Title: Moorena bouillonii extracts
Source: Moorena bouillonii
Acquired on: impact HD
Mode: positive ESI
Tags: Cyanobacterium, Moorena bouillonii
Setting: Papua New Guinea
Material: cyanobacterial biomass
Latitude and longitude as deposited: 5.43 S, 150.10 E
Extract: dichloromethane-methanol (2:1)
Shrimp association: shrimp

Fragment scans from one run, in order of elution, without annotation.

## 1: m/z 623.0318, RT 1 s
269.9240,4
289.9303,6
290.9156,4
291.9267,4
331.9441,10
351.9508,8
353.9470,5
393.9637,20
395.9583,4
413.9702,12
415.9661,12
455.9828,18
457.9787,5
475.9898,20
477.9861,35
478.9861,4
540.0040,90
541.0060,10
558.0154,26
623.0319,100

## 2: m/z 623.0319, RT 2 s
125.9652,4
269.9234,5
287.9363,4
289.9307,7
290.9154,4
329.9481,4
331.9436,12
333.9396,4
351.9516,8
353.9464,4
373.9571,4
393.9635,22
395.9599,5
413.9706,14
415.9664,13
455.9830,18
457.9787,6
475.9900,21
477.9857,35
478.9860,4
540.0040,92
541.0064,11
558.0155,31
559.0191,4
623.0317,100

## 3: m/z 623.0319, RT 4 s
269.9232,4
287.9349,4
289.9304,6
290.9156,4
331.9442,10
351.9512,8
353.9470,4
373.9566,4
393.9636,21
395.9609,4
413.9707,13
415.9664,12
455.9835,16
457.9790,6
475.9901,21
477.9853,37
478.9856,4
540.0040,89
541.0065,11
558.0154,29
623.0322,100

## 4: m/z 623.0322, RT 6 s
125.9648,4
269.9243,4
289.9308,7
290.9146,4
291.9261,4
331.9440,10
351.9514,8
353.9468,4
373.9571,3
393.9636,20
395.9591,4
413.9712,14
415.9667,12
455.9835,17
457.9786,6
475.9902,19
477.9853,34
478.9818,4
540.0042,90
541.0073,9
558.0156,29
559.0170,3
623.0320,100

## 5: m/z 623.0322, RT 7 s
269.9233,5
289.9311,6
291.9265,4
311.9366,4
329.9493,4
331.9438,12
351.9517,8
353.9453,4
373.9573,4
393.9640,22
395.9604,4
413.9711,12
415.9661,13
455.9831,18
457.9789,6
475.9897,20
477.9857,36
478.9851,4
540.0040,89
541.0078,10
558.0151,29
623.0322,100

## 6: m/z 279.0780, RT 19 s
80.0170,2
92.0190,31
93.0256,3
95.0307,4
107.0313,3
108.0162,65
109.0200,3
110.0322,4
122.0446,9
123.0530,3
124.0606,100
125.0447,4
125.0638,6
155.9884,42
156.9922,2
186.0129,23
204.0256,51
205.0274,3
213.0958,18
214.0990,2
279.0782,9

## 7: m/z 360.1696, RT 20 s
93.0401,3
105.0417,4
121.0750,2
141.0532,3
165.0493,2
223.0651,8
278.1627,10
279.1622,2
300.1453,100
301.1492,16
302.1493,3
360.1694,61

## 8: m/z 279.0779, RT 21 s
79.0250,4
80.0179,5
91.0241,5
92.0197,15
105.0416,7
107.0305,5
108.0161,62
120.0648,4
122.0439,7
123.0531,5
124.0605,100
141.0515,5
145.0787,4
149.0331,6
155.9893,49
186.0124,24
191.0635,5
191.0829,4
204.0250,46
206.0188,8
213.0953,20
279.0781,9

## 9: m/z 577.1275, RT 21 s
193.0637,2
278.0343,6
279.0370,2
363.0366,3
376.0764,9
377.0770,2
378.0820,2
406.1192,2
407.0252,3
448.1358,51
449.1393,12
450.1420,4
461.0723,2
462.0720,1
505.0658,3
507.0862,2
533.1356,4
534.1369,3
577.1276,100

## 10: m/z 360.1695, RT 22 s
119.0579,2
135.0570,3
141.0536,4
163.0396,2
209.0976,3
223.0636,12
278.1643,8
279.1640,3
300.1450,100
301.1480,13
302.1516,2
360.1684,60

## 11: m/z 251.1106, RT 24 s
79.0231,4
105.0065,3
129.0076,4
167.0627,6
222.0742,100
223.0777,20
251.1069,10

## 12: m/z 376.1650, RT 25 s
91.0234,4
114.1008,3
119.0608,7
130.9745,8
133.9452,4
157.0854,4
177.0667,3
252.1423,6
265.0737,3
294.1605,14
316.1412,100
317.1508,8
374.1802,5
374.2121,4
376.1650,72

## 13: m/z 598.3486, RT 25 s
134.0715,58
135.0721,4
148.0888,100
149.0943,5
150.0673,35
151.0514,4
168.1167,2
180.0799,7
186.1289,3
193.0655,8
194.0967,12
195.1035,3
210.0936,9
224.1118,36
225.1142,5
276.1440,18
277.1510,4
303.1174,2
347.2239,33
348.2308,10
349.2354,3
361.2417,20
373.2022,3
375.2209,24
376.2240,3
389.2391,13
390.2415,5
598.3479,10

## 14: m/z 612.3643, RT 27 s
148.0884,100
149.0925,13
150.0675,13
151.0723,2
194.0999,12
224.1101,16
225.1134,3
290.1626,4
361.2396,31
362.2438,7
363.2476,2
373.2076,2
389.2360,26
390.2418,6
612.3634,12

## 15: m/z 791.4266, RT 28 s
88.0440,11
156.1153,6
164.0845,71
165.0897,9
176.0478,8
178.1024,15
222.0955,9
224.1095,15
250.0927,12
277.1756,22
278.1811,4
305.1728,11
306.1774,4
354.1602,12
355.1624,7
372.1718,14
373.1743,6
376.2144,15
377.2152,10
420.2424,5
469.2304,17
487.2394,100
488.2439,45
489.2485,11
712.9332,4
729.9403,12
773.4194,5
791.4238,20

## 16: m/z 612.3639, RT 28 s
133.0628,2
148.0886,100
149.0920,10
150.0681,10
193.0659,2
194.0983,8
224.1104,15
225.1156,2
275.1273,3
290.1638,4
361.2402,27
362.2433,7
389.2359,19
390.2414,5
612.3602,8

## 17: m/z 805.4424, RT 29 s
88.0450,3
134.0713,16
156.1152,9
163.0778,2
178.1020,100
179.1051,14
214.1254,3
224.1101,4
242.1239,2
250.0910,2
319.1908,5
354.1581,4
372.1744,3
390.2320,4
402.2890,14
403.2137,13
403.2931,3
404.2225,3
469.2312,5
474.2572,2
487.2400,32
488.2422,11
518.2828,4
805.4406,8

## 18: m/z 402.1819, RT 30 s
72.9033,3
115.9323,24
116.9334,3
117.0270,5
125.9677,2
133.9447,14
134.0727,5
157.9462,2
164.9640,3
183.0689,4
205.0546,4
229.9066,3
265.0789,2
269.9246,2
278.1615,5
279.1644,2
289.9265,4
316.9729,2
320.1732,14
321.1779,4
331.9431,3
342.1584,100
343.1615,27
344.1664,3
373.9584,3
393.9662,4
400.2824,3
402.1813,44

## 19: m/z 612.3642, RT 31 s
133.0634,3
148.0880,100
149.0916,12
150.0678,8
168.1187,2
193.0665,4
194.0999,6
224.1118,13
275.1237,3
290.1623,3
291.1673,2
361.2404,26
362.2450,4
389.2348,25
390.2380,5
612.3701,5

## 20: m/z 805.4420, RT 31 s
88.0444,3
134.0711,23
156.1155,6
163.0783,2
178.1019,100
179.1059,16
180.1103,2
212.1123,2
222.0948,2
224.1111,5
242.1208,3
291.1937,3
319.1931,4
343.1747,4
354.1634,6
372.1742,5
373.2035,5
390.2252,3
402.2889,10
403.2181,12
404.2188,3
469.2348,5
487.2397,24
488.2428,9
518.2941,3
622.0276,2
787.4333,4
805.4407,10

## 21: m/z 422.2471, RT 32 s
86.0609,3
100.0826,16
109.0400,2
114.0998,100
115.1033,5
146.0916,2
148.9909,2
160.1124,5
422.2480,18

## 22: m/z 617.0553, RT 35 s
125.9652,5
187.0781,4
289.9319,6
290.9156,5
291.9294,5
328.1646,5
331.9440,13
333.9379,5
342.1810,4
351.9503,8
353.9485,4
393.9642,22
413.9713,14
415.9676,15
452.0861,22
453.0857,6
454.0835,9
455.9823,17
457.9778,5
475.9901,17
477.9850,35
540.0040,100
558.0148,28
581.0770,99
582.0802,28
583.0756,39
584.0784,7
617.0541,5

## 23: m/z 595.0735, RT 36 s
107.0561,7
127.9909,3
143.0385,7
153.9719,11
163.9944,3
171.0356,4
171.9853,40
172.9899,3
182.0069,45
183.0080,6
189.9971,11
200.0184,100
201.0207,9
202.0155,3
207.0167,3
224.0194,15
225.0238,3
312.9860,9
330.9915,3
353.0170,51
354.0183,7
355.0135,8
371.0278,51
372.0289,7
373.0188,3
577.0785,3
592.3356,4
595.0712,10

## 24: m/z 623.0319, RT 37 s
125.9650,4
269.9238,4
289.9309,6
290.9146,5
329.9481,4
331.9442,12
351.9511,9
353.9471,5
393.9637,23
395.9581,4
413.9716,13
415.9657,13
455.9822,19
457.9806,5
475.9897,22
477.9852,35
478.9843,4
540.0036,92
541.0075,10
558.0158,31
559.0187,4
623.0314,100

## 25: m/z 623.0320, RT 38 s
289.9302,6
331.9443,10
351.9516,7
393.9634,19
413.9702,13
415.9660,12
455.9820,16
457.9778,5
475.9898,21
477.9857,33
540.0035,86
541.0078,9
558.0148,27
623.0317,100

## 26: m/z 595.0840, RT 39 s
153.9734,5
171.9853,21
182.0074,21
189.9977,7
200.0192,48
224.0207,12
278.0302,12
353.0171,22
354.0233,6
371.0285,17
387.1361,4
394.0394,5
395.0491,5
396.0402,4
423.0222,4
424.0800,4
432.1373,7
433.1411,4
466.1012,49
467.1026,14
468.0988,24
479.0459,4
517.1417,4
523.0296,6
561.1331,15
562.1375,4
592.3372,13
595.0916,100

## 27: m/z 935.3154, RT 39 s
100.0825,100
101.0866,6
114.1004,5
171.9842,6
214.0359,10
249.1805,4
267.1960,3
327.2228,6
367.0309,4
483.0385,5
555.1031,5
556.1039,5
557.0948,8
573.1078,4
591.0823,6
593.0839,4
808.2225,4
827.2684,3
863.2571,3
899.3338,56
900.3392,31
901.3408,31
902.3428,13
935.3172,65

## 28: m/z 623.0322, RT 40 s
287.9346,4
289.9303,6
290.9138,4
329.9469,4
331.9439,12
351.9505,7
353.9449,4
373.9557,4
393.9640,22
395.9587,4
413.9702,14
415.9671,12
455.9829,18
457.9773,6
475.9890,18
477.9853,34
478.9861,4
540.0035,89
541.0063,9
558.0154,30
623.0310,100

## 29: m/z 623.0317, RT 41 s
269.9226,5
287.9352,4
289.9309,6
290.9147,4
329.9485,4
331.9439,12
351.9511,9
353.9482,5
373.9557,4
393.9637,23
395.9607,4
413.9707,15
415.9659,14
455.9832,19
457.9781,6
475.9891,22
477.9855,37
478.9813,4
540.0040,91
541.0061,11
558.0151,28
559.0190,4
623.0321,100

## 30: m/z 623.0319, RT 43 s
125.9651,4
269.9243,4
287.9346,4
289.9312,6
290.9138,4
291.9266,4
331.9444,12
351.9502,8
353.9472,5
373.9546,4
393.9637,21
395.9590,4
413.9716,14
415.9660,13
455.9827,18
457.9783,6
475.9900,20
477.9853,37
540.0045,90
541.0070,10
558.0157,29
623.0318,100

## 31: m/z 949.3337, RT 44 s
114.1006,100
115.1046,9
144.0779,4
281.2038,2
556.0971,2
593.0733,2
853.3275,2
913.3539,28
914.3600,18
915.3600,14
916.3604,6
949.3335,32

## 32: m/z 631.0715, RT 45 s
214.0358,2
278.0325,2
394.0423,3
466.1009,26
467.1047,6
468.0995,8
523.0350,2
551.1032,3
595.0938,100
596.0955,28
597.0917,35
598.0960,7
631.0712,5

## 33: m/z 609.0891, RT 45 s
107.0572,5
143.0366,3
153.9735,5
171.9847,38
172.9877,4
173.9817,3
189.9967,7
196.0238,45
197.0278,4
214.0356,100
215.0383,12
216.0327,4
227.0734,5
238.0375,14
312.9839,8
340.1599,3
367.0327,42
368.0363,7
369.0282,4
385.0439,43
386.0470,6
387.0399,4
467.2682,3
555.1027,4
591.0755,4
593.0719,4
606.3627,3
609.0839,7

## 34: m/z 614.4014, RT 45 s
86.0657,17
100.0827,23
100.9947,12
107.0572,9
142.0974,19
153.9713,9
171.9843,44
178.0115,7
187.0771,28
189.9954,9
196.0228,53
197.0259,8
214.0350,100
215.0378,22
215.0735,20
216.0332,11
238.0370,7
312.9836,8
328.1650,43
329.1675,13
342.1813,36
367.0330,33
368.0386,9
369.0271,8
385.0431,32
386.0480,16
387.0405,11
611.0884,7

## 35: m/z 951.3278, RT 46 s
100.0825,7
114.1002,100
115.1003,3
144.0751,3
341.2299,6
591.0848,5
631.0661,3
913.3528,25
914.3544,12
915.3362,17
916.3505,5
949.3365,24
951.3259,21

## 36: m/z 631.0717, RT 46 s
214.0363,2
367.0291,2
394.0411,6
407.0257,3
466.1013,28
467.1032,7
468.1002,11
595.0942,100
596.0980,33
597.0928,44
598.0933,9
599.0911,3
631.0701,7

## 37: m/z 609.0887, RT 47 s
107.0570,6
127.9893,3
153.9727,9
171.9847,38
172.9866,4
178.0117,7
189.9969,10
196.0232,45
197.0268,7
207.0148,4
214.0353,100
215.0391,13
216.0321,4
227.0739,9
238.0368,14
312.9827,8
340.1635,8
342.1801,3
352.1579,3
354.1791,8
367.0338,42
368.0341,7
369.0302,4
385.0442,38
386.0524,8
591.0784,4
606.3617,3
609.0875,6

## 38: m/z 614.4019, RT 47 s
86.0652,9
100.0827,17
100.9936,11
142.0986,21
171.9853,35
172.9879,8
187.0762,20
189.9975,12
196.0235,48
197.0254,6
214.0349,100
215.0390,24
215.0730,22
216.0311,13
238.0395,10
239.0410,7
312.9812,9
328.1642,37
329.1675,7
342.1813,34
367.0334,36
368.0369,11
369.0279,10
385.0451,36
386.0480,10
387.0474,6
595.0699,7
611.0882,7

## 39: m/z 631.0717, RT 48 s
100.0829,6
100.9948,6
156.1153,3
187.0771,4
278.0324,3
328.1651,2
342.1819,7
394.0427,5
466.1037,25
467.1085,4
468.1003,13
479.0465,3
523.0324,3
551.1010,3
595.0951,100
596.0968,32
597.0936,37
598.0941,9
631.0710,7

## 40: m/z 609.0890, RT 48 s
107.0585,7
127.9905,4
153.9717,5
171.9852,45
189.9982,18
196.0228,42
197.0256,6
214.0353,100
215.0371,16
227.0705,20
238.0384,13
312.9900,4
331.0070,4
340.1624,9
342.1775,5
352.1642,6
354.1812,10
367.0347,48
368.0376,9
369.0354,7
385.0433,49
386.0577,4
387.0399,6
467.2766,7
537.0292,4
573.1135,5
606.3668,13
607.3737,5

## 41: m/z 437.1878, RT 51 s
100.0834,2
303.1062,3
437.1880,100

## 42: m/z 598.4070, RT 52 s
84.9971,75
85.9998,5
86.0660,8
100.0829,39
101.0872,6
103.0093,4
142.0987,37
161.0364,5
171.0802,52
172.0851,6
189.0700,6
189.0917,4
199.0780,86
200.0810,6
210.1306,8
214.1605,4
263.0533,10
284.1718,9
289.1264,8
298.1882,22
312.1685,65
313.1719,17
326.1848,100
327.1883,13
328.1998,4
363.1091,5
437.1881,5
439.2716,6

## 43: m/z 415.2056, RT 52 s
107.0571,17
108.0587,3
111.0158,3
119.0587,100
120.0624,10
135.0553,14
310.1597,3
325.1622,4
385.1918,3

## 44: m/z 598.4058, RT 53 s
84.9968,83
85.0692,3
86.0017,6
86.0658,14
100.0828,37
101.0838,3
103.0093,6
142.0986,43
143.1018,4
161.0345,3
171.0804,62
172.0838,7
189.0768,3
189.0913,5
199.0783,100
200.0820,8
201.0783,2
263.0559,5
264.0563,3
284.1737,13
298.1905,15
299.1940,3
312.1692,82
313.1744,22
326.1859,86
327.1877,14
363.1100,3
439.2775,2

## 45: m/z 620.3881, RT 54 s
239.0735,6
269.9230,3
287.9367,3
289.9316,5
290.9158,3
291.9256,4
311.9349,3
329.9477,4
331.9441,11
333.9399,3
351.9518,7
352.1641,3
353.9467,3
373.9571,4
393.9634,20
395.9582,4
413.9703,14
415.9656,13
455.9829,17
457.9784,5
475.9891,20
477.9854,35
478.9829,4
540.0043,100
541.0074,11
558.0162,32
559.0175,3
620.3892,11

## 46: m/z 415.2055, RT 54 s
107.0569,13
119.0583,100
120.0635,7
135.0564,11
310.1590,9

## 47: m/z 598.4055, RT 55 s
84.9967,90
86.0656,15
100.0825,40
101.0861,6
103.0100,9
142.0984,45
143.0988,2
161.0382,4
171.0804,76
172.0827,13
189.0690,3
189.0932,3
199.0777,100
200.0826,12
201.0859,2
263.0571,8
284.1733,10
285.1786,2
287.1529,3
298.1902,23
312.1684,88
313.1713,20
314.1727,5
316.1658,3
326.1855,77
327.1884,17
328.1951,4
429.1566,3

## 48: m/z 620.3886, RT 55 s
125.9653,4
239.0729,5
269.9233,4
287.9349,4
289.9312,6
290.9151,4
291.9262,3
329.9476,4
331.9434,12
333.9397,4
351.9516,7
352.1632,3
353.9475,4
373.9565,3
393.9635,22
395.9598,4
413.9712,13
415.9655,12
455.9823,18
457.9790,5
475.9898,23
477.9852,35
478.9846,4
540.0038,100
541.0069,11
558.0160,32
559.0185,3
620.3880,10

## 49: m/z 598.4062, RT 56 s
84.9970,83
85.9989,4
86.0647,15
87.0490,3
87.0688,3
100.0828,35
103.0077,7
142.0986,43
143.0984,4
156.1201,3
161.0321,4
171.0799,72
172.0836,8
189.0930,4
199.0772,100
200.0805,10
263.0548,8
284.1709,15
298.1511,3
298.1870,16
312.1700,96
313.1729,28
326.1862,81
327.1888,18
330.1780,4
429.1570,4
430.1646,4
439.2778,4

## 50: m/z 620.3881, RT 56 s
125.9649,3
239.0728,6
269.9217,4
287.9346,4
289.9302,6
290.9151,4
291.9248,3
311.9375,3
329.9471,4
331.9426,11
333.9408,4
351.9497,9
353.9459,5
373.9560,4
393.9628,22
395.9594,4
413.9701,15
415.9656,14
455.9815,21
457.9798,6
475.9885,23
477.9854,39
478.9823,4
540.0037,100
541.0073,10
558.0144,32
559.0179,4
620.3889,11

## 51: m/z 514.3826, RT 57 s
86.0650,58
100.0807,3
142.0978,37
143.1009,7
200.1455,100
201.1493,11
228.1430,90
229.1456,15
230.1472,3
242.1598,12
287.2202,5
312.9379,2
454.2852,3
